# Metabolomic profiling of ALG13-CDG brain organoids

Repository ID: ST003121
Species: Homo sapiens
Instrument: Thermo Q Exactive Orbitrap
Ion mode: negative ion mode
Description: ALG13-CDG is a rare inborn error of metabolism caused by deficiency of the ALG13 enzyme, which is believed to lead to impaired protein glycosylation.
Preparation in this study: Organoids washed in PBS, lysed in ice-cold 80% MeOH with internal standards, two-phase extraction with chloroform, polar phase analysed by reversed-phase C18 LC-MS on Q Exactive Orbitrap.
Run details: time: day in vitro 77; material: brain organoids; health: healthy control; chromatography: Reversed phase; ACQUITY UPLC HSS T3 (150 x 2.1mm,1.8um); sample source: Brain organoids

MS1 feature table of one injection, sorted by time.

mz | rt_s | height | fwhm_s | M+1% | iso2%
377.985 | 56 | 4.6e6 | 3 | - | -
374.992 | 56 | 3.7e6 | 3 | 10 | 89
335.974 | 56 | 3.1e6 | 4 | 7 | 15
301.026 | 56 | 2.6e6 | 3 | 22 | 26
329.021 | 56 | 2.5e6 | 3 | 23 | 28
189.980 | 56 | 1.8e6 | 4 | - | -
501.027 | 56 | 1.7e6 | 3 | 31 | 28
220.996 | 56 | 1.3e6 | 4 | - | -
174.002 | 56 | 1.2e6 | 4 | - | -
517.005 | 56 | 1.0e6 | 3 | 24 | 48
485.049 | 56 | 9.8e5 | 2 | 42 | 42
159.015 | 56 | 8.9e5 | 4 | - | -
188.005 | 56 | 6.4e5 | 4 | - | -
441.018 | 56 | 2.6e6 | 3 | - | -
425.040 | 56 | 1.8e6 | 3 | - | -
456.996 | 56 | 9.2e5 | 3 | - | -
475.966 | 56 | 7.9e5 | 2 | - | -
583.030 | 56 | 6.2e5 | 2 | - | -
459.988 | 56 | 5.6e5 | 2 | - | -
427.038 | 56 | 5.4e5 | 2 | - | -
299.006 | 57 | 1.1e7 | 3 | 8 | -
317.976 | 57 | 5.2e6 | 3 | 7 | -
381.009 | 57 | 4.6e6 | 3 | 9 | 14
269.013 | 57 | 2.6e6 | 2 | 8 | 14
507.044 | 57 | 2.4e6 | 2 | - | -
284.029 | 57 | 2.2e6 | 3 | 29 | 15
316.978 | 57 | 1.9e6 | 3 | - | -
523.021 | 57 | 1.6e6 | 2 | - | -
589.047 | 57 | 1.2e6 | 2 | 38 | -
605.024 | 57 | 1.1e6 | 2 | 24 | -
284.990 | 57 | 9.2e5 | 3 | - | -
318.974 | 57 | 6.7e5 | 3 | - | -
314.979 | 57 | 6.7e5 | 5 | - | -
365.031 | 57 | 1.5e7 | 3 | 12 | 14
447.035 | 57 | 1.2e7 | 4 | 18 | 11
481.983 | 57 | 4.2e6 | 3 | 9 | -
529.038 | 57 | 3.1e6 | 4 | 24 | 12
399.980 | 57 | 2.7e6 | 3 | - | -
351.015 | 57 | 1.5e6 | 2 | - | -
433.019 | 57 | 1.3e6 | 3 | - | -
398.982 | 57 | 8.9e5 | 3 | - | -
563.986 | 57 | 5.8e5 | 3 | - | -
127.001 | 58 | 7.9e6 | 25 | - | -
463.009 | 58 | 4.2e6 | 6 | - | -
545.014 | 58 | 2.1e6 | 6 | 14 | 14
381.005 | 58 | 2.0e6 | 7 | 20 | 31
627.017 | 58 | 1.5e6 | 6 | - | -
611.041 | 58 | 1.5e6 | 4 | 22 | 12
478.986 | 58 | 1.5e6 | 7 | 14 | 64
709.019 | 58 | 1.1e6 | 6 | 27 | 12
396.983 | 58 | 9.7e5 | 3 | - | -
693.044 | 58 | 9.2e5 | 3 | 30 | -
415.953 | 58 | 7.3e5 | 5 | - | -
373.010 | 59 | 2.5e6 | 20 | 11 | -
209.004 | 59 | 1.7e6 | 22 | - | -
299.002 | 59 | 1.3e6 | 7 | 16 | 31
560.990 | 59 | 1.1e6 | 9 | 13 | 26
791.021 | 59 | 7.5e5 | 5 | 29 | -
642.992 | 59 | 1.1e6 | 7 | 17 | 19
465.007 | 59 | 8.6e5 | 5 | 17 | -
291.007 | 60 | 3.2e6 | 21 | - | -
724.994 | 60 | 9.9e5 | 6 | 22 | -
806.995 | 60 | 7.7e5 | 6 | 34 | 29
464.010 | 60 | 6.8e5 | 5 | 23 | 22
396.983 | 60 | 5.7e5 | 6 | - | -
141.013 | 60 | 8.0e5 | 10 | - | -
119.035 | 62 | 4.0e6 | 35 | - | -
926.961 | 63 | 1.5e6 | 9 | 34 | 27
306.981 | 63 | 1.2e6 | 21 | - | -
828.987 | 63 | 4.7e6 | 9 | 26 | -
910.988 | 63 | 2.9e6 | 9 | - | -
127.997 | 63 | 1.7e6 | 11 | - | -
434.948 | 63 | 1.1e6 | 10 | - | -
779.999 | 63 | 1.0e6 | 5 | 24 | -
634.994 | 63 | 8.7e5 | 15 | - | -
778.932 | 63 | 7.4e5 | 6 | - | -
918.974 | 63 | 6.9e5 | 7 | - | -
650.968 | 63 | 5.7e5 | 11 | - | -
813.013 | 64 | 5.6e6 | 9 | - | -
680.957 | 64 | 3.2e6 | 7 | 19 | 20
598.955 | 64 | 3.1e6 | 7 | 16 | 23
762.959 | 64 | 2.4e6 | 7 | 20 | 22
516.952 | 64 | 1.9e6 | 9 | 15 | 22
455.013 | 64 | 1.2e6 | 20 | 16 | -
169.048 | 64 | 8.9e5 | 19 | - | -
869.987 | 64 | 6.8e5 | 7 | 66 | -
951.988 | 64 | 6.7e5 | 6 | 68 | -
772.012 | 64 | 6.6e5 | 7 | 33 | -
619.020 | 64 | 6.3e5 | 13 | - | -
486.962 | 64 | 5.8e5 | 17 | - | -
959.974 | 64 | 5.7e5 | 6 | 43 | -
649.009 | 64 | 1.6e7 | 9 | 17 | 6
582.981 | 64 | 1.3e7 | 7 | 15 | 12
500.977 | 64 | 1.1e7 | 9 | 14 | 14
664.983 | 64 | 1.1e7 | 7 | 17 | 12
418.973 | 64 | 9.9e6 | 10 | 11 | 14
238.994 | 64 | 7.5e6 | 18 | 7 | 8
336.970 | 64 | 5.4e6 | 13 | 8 | 13
388.984 | 64 | 1.6e6 | 19 | 15 | -
470.988 | 64 | 1.5e6 | 17 | 13 | -
